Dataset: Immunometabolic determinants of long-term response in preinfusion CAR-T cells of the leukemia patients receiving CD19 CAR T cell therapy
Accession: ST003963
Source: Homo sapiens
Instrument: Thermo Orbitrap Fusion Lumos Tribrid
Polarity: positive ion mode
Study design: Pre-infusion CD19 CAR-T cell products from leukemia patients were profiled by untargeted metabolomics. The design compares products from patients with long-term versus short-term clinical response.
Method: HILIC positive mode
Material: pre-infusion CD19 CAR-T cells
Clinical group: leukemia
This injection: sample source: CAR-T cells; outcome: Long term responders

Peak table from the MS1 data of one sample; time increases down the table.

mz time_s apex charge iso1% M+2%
163.0978 2 1.1e7 - - -
202.2165 2 2.2e6 - - -
113.0707 2 1.8e6 - - -
136.0617 3 7.1e6 - - -
97.0760 3 4.7e6 1 6 -
101.0709 3 1.8e6 - - -
113.1073 3 1.1e6 - - -
85.0760 3 7.3e6 1 4 -
83.0603 3 3.4e6 - - -
110.0712 3 1.4e6 - - -
81.0447 4 4.4e6 - - -
113.0709 4 2.7e6 - - -
93.0214 4 4.5e6 - - -
95.0184 5 1.4e6 - - -
114.0913 5 1.1e6 - - -
74.0964 6 1.8e7 - - -
99.0553 8 3.5e6 - - -
113.0709 8 3.2e6 - - -
123.0801 8 1.3e6 - - -
74.0964 9 1.9e7 - - -
253.0206 11 1.1e6 - - -
98.0712 13 8.2e6 - - -
83.0603 13 3.0e6 - - -
100.0757 14 2.6e6 - - -
74.0964 18 1.7e7 - - -
83.0603 18 2.3e6 - - -
98.0712 19 4.6e6 - - -
74.0964 19 2.0e7 - - -
252.0197 19 1.1e7 - - -
125.1073 19 2.5e6 - - -
229.0038 19 2.3e6 - - -
125.1073 23 2.7e6 - - -
93.0213 23 1.6e6 - - -
98.0712 24 5.2e6 - - -
99.0552 24 1.8e6 - - -
163.0978 25 1.0e6 - - -
98.0712 26 5.0e6 - - -
113.0709 26 1.8e6 - - -
74.0964 29 2.2e7 1 4 -
98.0712 30 4.5e6 - - -
99.0552 30 2.0e6 - - -
83.0603 30 2.0e6 - - -
74.0964 32 2.2e7 1 4 -
98.0712 35 3.8e6 - - -
113.0709 36 2.5e6 - - -
83.0603 36 2.5e6 - - -
99.0553 36 2.0e6 - - -
207.0175 36 1.6e6 - - -
74.0964 36 2.2e7 - - -
210.9931 36 4.1e6 1 4 -
193.0019 36 1.7e6 - - -
123.0803 36 1.0e6 - - -
100.0757 37 2.6e6 - - -
99.0552 38 1.3e6 - - -
98.0712 39 5.4e6 - - -
74.0964 43 2.1e7 1 5 -
110.0712 44 1.1e6 - - -
74.0965 45 2.2e7 - - -
123.0998 46 1.0e6 - - -
98.0712 47 6.6e6 1 4 -
85.0760 47 6.5e6 1 4 -
83.0603 47 2.6e6 - - -
81.0446 47 2.4e6 1 5 -
113.0709 47 2.4e6 1 6 -
99.0552 47 2.1e6 1 4 -
97.0759 47 1.6e6 - - -
101.0709 47 1.4e6 - - -
140.0818 47 1.1e6 - - -
475.2972 47 1.7e6 1 31 -
75.0997 49 1.0e6 - - -
621.3103 49 3.9e6 1 34 8
81.0446 49 2.2e6 - - -
616.4783 49 1.2e6 1 32 -
638.3370 49 1.1e6 1 38 9
637.3053 50 2.2e7 1 34 8
654.3318 50 1.2e7 1 36 8
531.2741 50 3.0e6 1 36 9
391.2844 50 2.1e6 1 28 -
85.0760 51 3.2e6 - - -
251.0469 51 2.1e6 1 13 -
83.0603 51 1.4e6 - - -
576.4104 52 1.7e6 1 33 -
98.0712 52 4.4e6 - - -
399.2506 52 2.5e6 1 21 -
562.3948 52 1.6e6 1 29 -
267.1720 52 1.3e6 - - -
99.0552 52 1.1e6 - - -
432.2593 53 1.6e6 1 22 -
264.1595 54 1.7e6 1 18 -
418.2437 54 1.4e6 - - -
338.3419 54 7.8e6 1 23 -
226.1803 54 2.0e6 1 15 -
123.0803 54 1.0e6 - - -
354.3367 55 1.4e6 1 24 -
352.3211 55 4.3e6 1 24 -
430.3892 55 4.2e6 1 28 4
458.4205 55 3.7e6 1 30 5
401.3415 55 1.3e6 1 26 -
213.1134 56 6.6e6 1 12 -
313.2739 57 3.2e6 1 21 -
89.0597 57 2.0e6 - - -
81.0447 57 1.9e6 - - -
416.3523 57 1.8e6 1 30 -
331.2845 57 1.8e6 - - -
341.3050 57 1.3e6 1 24 -
355.2843 57 2.7e7 1 22 3
85.0760 57 6.8e6 - - -
390.3215 57 6.8e6 1 24 -
98.0712 57 5.2e6 - - -
373.2948 57 5.2e6 1 23 -
336.3262 57 3.8e6 1 24 -
97.0759 57 1.5e6 - - -
299.2583 57 1.1e6 - - -
91.0542 58 2.5e6 - - -
482.4050 58 1.1e6 1 29 -
327.2531 58 2.4e6 1 21 -
415.2116 59 1.6e8 1 27 4
432.2380 59 4.8e7 1 25 4
281.1384 59 6.9e6 1 16 -
135.0804 59 4.5e6 1 9 -
488.3006 59 3.3e6 1 36 -
397.2010 59 1.8e6 1 22 -
295.1178 59 1.7e6 - - -
107.0855 59 1.5e6 - - -
240.1807 60 3.3e7 1 10 1
473.2645 60 8.8e6 1 32 5
223.1541 60 4.4e6 1 12 -
437.1935 60 2.4e6 1 30 -
228.1959 60 1.8e6 1 16 -
118.0651 60 1.5e6 - - -
460.2690 60 1.4e6 1 34 -
387.1803 60 1.6e7 1 26 -
404.2068 60 7.0e6 1 25 -
85.0760 60 5.7e6 - - -
83.0603 60 2.8e6 - - -
105.0698 60 2.2e6 - - -
81.0446 60 2.0e6 - - -
387.1931 61 3.1e7 1 20 -
284.2068 61 1.2e7 1 13 -
113.0709 61 3.3e6 - - -
99.0552 61 3.2e6 - - -
331.1307 61 2.1e6 - - -
445.2466 61 1.6e6 - - -
163.0977 61 1.4e6 - - -
140.0817 61 1.3e6 - - -
484.3843 61 1.1e6 - - -
385.2739 61 1.1e6 1 34 -
123.0804 61 2.2e6 - - -
226.1803 61 2.1e6 - - -
339.2894 61 1.5e6 1 20 -
244.1907 61 1.5e6 - - -
313.2739 61 1.3e6 - - -
288.2534 61 1.1e6 - - -
768.5894 62 4.6e6 1 41 24
766.5741 62 4.2e6 1 48 -
794.6053 62 4.2e6 1 54 25
780.5536 62 3.2e6 1 45 -
792.5891 62 2.1e6 1 35 -
178.2832 62 1.9e6 - - -
577.5191 62 1.8e6 1 41 -
718.5746 62 1.5e6 - - -
154.9772 62 1.5e6 - - -
744.5895 62 1.3e6 1 45 -
760.5844 62 6.0e7 1 44 11
786.5996 62 4.0e7 1 46 17
784.5840 62 3.3e7 1 47 -
782.5691 62 3.2e7 1 50 -
758.5692 62 3.0e7 1 48 -
732.5537 62 1.6e7 1 46 23
756.5533 62 3.4e6 1 47 -
746.5689 62 3.3e6 1 43 -
706.5378 62 3.2e6 1 44 -
724.5274 62 2.6e6 - - -
750.5427 62 2.5e6 1 41 -
184.0733 62 2.1e6 - - -
772.5844 62 2.0e6 1 52 -
746.6061 62 1.9e6 1 53 -
730.5382 62 1.8e6 1 40 -
774.5993 62 1.6e6 - - -
84.5090 62 1.5e6 - - -
768.5520 62 1.5e6 1 46 -
796.5833 62 1.5e6 1 45 -
748.5280 62 1.4e6 - - -
766.5366 62 1.1e6 1 40 -
75.0439 63 1.6e6 - - -
650.4389 64 4.1e6 1 28 -
403.4256 64 4.0e6 1 26 -
256.2997 64 2.1e6 1 22 -
130.1587 64 1.7e6 - - -
74.0600 65 1.5e7 - - -
142.1589 65 4.5e6 - - -
202.2164 65 3.0e8 1 3 -
186.2216 65 5.3e7 1 12 -
74.0963 65 2.6e7 - - -
703.5745 65 1.6e7 1 39 10
214.2527 65 2.3e6 1 15 -
195.1227 65 1.8e6 - - -
136.0616 66 3.9e6 - - -
75.0439 66 3.5e6 - - -
316.3211 66 2.2e6 1 13 -
